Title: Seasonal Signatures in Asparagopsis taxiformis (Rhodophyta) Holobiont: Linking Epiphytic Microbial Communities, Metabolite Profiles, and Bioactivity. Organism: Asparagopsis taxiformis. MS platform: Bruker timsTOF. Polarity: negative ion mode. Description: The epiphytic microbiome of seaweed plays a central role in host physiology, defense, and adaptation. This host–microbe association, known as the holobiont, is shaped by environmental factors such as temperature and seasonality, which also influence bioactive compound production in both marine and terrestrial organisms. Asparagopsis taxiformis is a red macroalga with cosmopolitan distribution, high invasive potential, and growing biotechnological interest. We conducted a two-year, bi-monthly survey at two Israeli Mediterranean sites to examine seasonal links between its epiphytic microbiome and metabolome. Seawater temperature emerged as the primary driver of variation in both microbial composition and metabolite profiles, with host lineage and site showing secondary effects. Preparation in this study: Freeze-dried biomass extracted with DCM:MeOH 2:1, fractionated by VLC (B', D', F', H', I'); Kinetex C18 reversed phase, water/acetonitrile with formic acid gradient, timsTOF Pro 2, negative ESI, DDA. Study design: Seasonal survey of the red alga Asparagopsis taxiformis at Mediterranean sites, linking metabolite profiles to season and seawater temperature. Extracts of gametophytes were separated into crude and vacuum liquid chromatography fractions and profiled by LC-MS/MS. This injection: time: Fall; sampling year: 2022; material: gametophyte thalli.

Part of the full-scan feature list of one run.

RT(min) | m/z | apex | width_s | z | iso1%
0.11 | 262.9078 | 1.3e3 | 16 | - | -
0.20 | 174.9929 | 1.2e3 | 8 | - | -
0.25 | 116.9507 | 1.3e3 | 9 | - | -
0.37 | 388.8360 | 1.6e3 | 14 | - | -
0.46 | 292.6916 | 3.4e3 | 16 | - | -
0.46 | 254.0973 | 2.4e3 | 11 | - | -
0.49 | 222.9529 | 3.9e3 | 9 | - | -
0.52 | 222.8181 | 3.5e3 | 9 | - | -
0.55 | 362.7350 | 4.0e3 | 9 | - | -
0.55 | 276.7193 | 3.9e3 | 9 | - | -
0.55 | 282.7126 | 3.6e3 | 9 | - | -
0.55 | 224.9267 | 3.2e3 | 13 | - | -
0.58 | 517.0049 | 4.0e3 | 11 | - | -
0.58 | 284.9913 | 3.7e3 | 13 | - | -
0.58 | 456.9964 | 3.7e3 | 7 | - | -
0.58 | 329.0225 | 3.5e3 | 10 | - | -
0.58 | 338.9996 | 3.4e3 | 7 | - | -
0.58 | 269.0137 | 3.0e3 | 14 | - | -
0.58 | 352.8870 | 2.9e3 | 7 | - | -
0.58 | 241.0187 | 2.6e3 | 7 | - | -
0.58 | 354.8861 | 2.6e3 | 7 | - | -
0.58 | 378.9855 | 1.9e3 | 10 | - | -
0.61 | 158.9978 | 3.8e3 | 14 | - | -
0.61 | 409.9490 | 3.6e3 | 7 | - | -
0.61 | 200.8384 | 3.5e3 | 20 | - | -
0.61 | 178.9858 | 1.4e3 | 9 | - | -
0.64 | 302.9896 | 3.3e3 | 9 | - | -
0.64 | 340.6777 | 2.8e3 | 10 | - | -
0.64 | 318.9668 | 2.2e3 | 13 | - | -
0.64 | 240.9650 | 2.0e3 | 7 | - | -
0.64 | 202.8360 | 2.0e3 | 13 | - | -
0.67 | 392.6612 | 3.8e3 | 16 | - | -
0.67 | 188.9722 | 2.1e3 | 12 | - | -
0.67 | 115.0255 | 2.0e3 | 11 | - | -
0.67 | 198.8404 | 1.9e3 | 13 | - | -
0.67 | 274.9944 | 1.9e3 | 7 | - | -
0.67 | 474.9942 | 1.5e3 | 9 | - | -
0.72 | 346.9279 | 1.7e3 | 12 | - | -
0.79 | 405.7847 | 1.4e3 | 14 | - | -
0.79 | 718.3154 | 1.2e3 | 8 | - | -
0.82 | 214.8944 | 1.2e3 | 11 | - | -
0.86 | 258.8439 | 2.2e3 | 37 | - | -
0.86 | 256.8459 | 1.1e3 | 10 | - | -
0.88 | 439.6478 | 3.1e3 | 32 | - | -
0.88 | 442.6430 | 1.5e3 | 12 | - | -
0.90 | 260.8417 | 1.2e3 | 5 | - | -
0.93 | 435.6528 | 2.7e3 | 16 | - | -
1.17 | 148.9622 | 1.3e3 | 21 | - | -
1.29 | 112.9856 | 1.5e3 | 7 | - | -
1.40 | 346.7380 | 1.2e3 | 6 | - | -
1.43 | 190.9189 | 1.1e3 | 11 | - | -
1.46 | 159.0147 | 1.2e3 | 7 | - | -
1.53 | 256.8909 | 1.8e3 | 59 | - | -
1.60 | 176.9365 | 1.4e3 | 20 | - | -
1.60 | 200.8734 | 1.2e3 | 17 | - | -
1.73 | 322.8621 | 1.2e3 | 4 | - | -
1.82 | 435.6530 | 1.3e3 | 7 | - | -
1.84 | 156.9433 | 1.4e3 | 5 | - | -
1.98 | 322.8625 | 1.1e3 | 7 | - | -
2.09 | 337.7404 | 3.6e3 | 115 | - | -
2.11 | 256.8910 | 1.5e3 | 18 | - | -
2.18 | 188.9399 | 1.3e3 | 12 | - | -
2.25 | 332.8170 | 1.3e3 | 11 | - | -
2.32 | 448.6407 | 3.1e3 | 140 | - | -
2.38 | 316.7927 | 1.3e3 | 7 | - | -
2.45 | 404.7252 | 2.9e3 | 96 | - | -
2.50 | 156.9434 | 1.4e3 | 21 | - | -
2.53 | 531.6299 | 3.9e3 | 100 | - | -
2.57 | 202.9877 | 1.4e3 | 18 | - | -
2.60 | 112.9856 | 1.3e3 | 11 | - | -
2.66 | 416.7831 | 1.5e3 | 14 | - | -
2.82 | 332.8178 | 1.2e3 | 8 | - | -
2.84 | 227.8310 | 1.4e3 | 72 | - | -
2.93 | 316.7923 | 1.6e3 | 65 | - | -
2.94 | 292.7743 | 1.1e3 | 7 | - | -
3.01 | 328.8804 | 1.3e3 | 7 | - | -
3.17 | 176.9362 | 2.1e3 | 119 | - | -
3.21 | 450.7752 | 1.6e3 | 64 | - | -
3.21 | 416.7836 | 1.5e3 | 31 | - | -
3.34 | 332.8178 | 1.2e3 | 4 | - | -
3.39 | 292.7736 | 1.4e3 | 5 | - | -
3.47 | 166.8978 | 3.3e3 | 108 | - | -
3.51 | 404.7805 | 1.7e3 | 30 | - | -
3.56 | 332.8170 | 1.2e3 | 5 | - | -
3.68 | 452.7672 | 1.6e3 | 15 | - | -
3.68 | 306.8975 | 1.1e3 | 6 | - | -
3.78 | 256.8918 | 1.5e3 | 22 | - | -
3.85 | 388.8352 | 1.8e3 | 44 | - | -
3.87 | 235.9056 | 2.1e3 | 46 | - | -
3.90 | 322.8638 | 1.5e3 | 45 | - | -
3.92 | 198.9544 | 1.1e3 | 9 | - | -
3.94 | 141.0172 | 3.8e3 | 129 | - | -
3.97 | 291.8967 | 1.2e3 | 8 | - | -
3.99 | 288.8876 | 3.4e3 | 76 | - | -
4.01 | 394.8517 | 3.9e3 | 88 | - | -
4.01 | 372.8234 | 2.8e3 | 39 | - | -
4.01 | 156.9434 | 2.6e3 | 93 | - | -
4.04 | 500.8161 | 1.5e3 | 53 | - | -
4.06 | 172.8430 | 1.4e3 | 28 | - | -
4.09 | 264.9260 | 1.8e3 | 55 | - | -
